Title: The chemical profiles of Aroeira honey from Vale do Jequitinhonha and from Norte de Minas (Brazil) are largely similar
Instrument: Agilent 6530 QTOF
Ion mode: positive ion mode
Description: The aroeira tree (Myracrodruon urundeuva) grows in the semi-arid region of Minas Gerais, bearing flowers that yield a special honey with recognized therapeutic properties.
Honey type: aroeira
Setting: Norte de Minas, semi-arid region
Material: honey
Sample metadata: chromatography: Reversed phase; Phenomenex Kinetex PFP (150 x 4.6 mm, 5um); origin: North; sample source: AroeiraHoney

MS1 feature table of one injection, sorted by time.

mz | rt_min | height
121.028 | 11.63 | 2.6e3
229.142 | 11.63 | 2.4e3
349.094 | 11.63 | 2.0e3
279.157 | 11.63 | 1.8e3
367.129 | 11.63 | 1.1e3
251.127 | 11.63 | 1.1e3
373.182 | 11.64 | 3.6e3
181.054 | 11.64 | 1.7e3
152.016 | 11.64 | 1.4e3
107.083 | 11.65 | 3.7e3
229.139 | 11.65 | 2.2e3
293.173 | 11.65 | 1.2e3
337.121 | 11.65 | 1.0e3
269.098 | 11.66 | 1.5e3
412.175 | 11.66 | 1.5e3
441.801 | 11.66 | 1.4e3
122.123 | 11.66 | 1.1e3
317.117 | 11.66 | 1.0e3
368.070 | 11.66 | 1.0e3
223.130 | 11.67 | 4.1e3
191.104 | 11.67 | 2.4e3
384.192 | 11.67 | 1.6e3
217.080 | 11.67 | 1.6e3
136.111 | 11.67 | 1.5e3
179.069 | 11.67 | 1.2e3
385.145 | 11.67 | 1.0e3
227.125 | 11.68 | 4.0e3
293.130 | 11.68 | 2.1e3
133.100 | 11.68 | 1.8e3
209.113 | 11.68 | 1.6e3
281.046 | 11.68 | 1.2e3
295.112 | 11.68 | 1.2e3
532.292 | 11.68 | 1.0e3
195.095 | 11.69 | 2.3e3
217.105 | 11.69 | 1.1e3
186.149 | 11.69 | 1.1e3
185.042 | 11.69 | 1.0e3
261.103 | 11.69 | 2.8e3
537.251 | 11.69 | 2.7e3
414.190 | 11.69 | 1.4e3
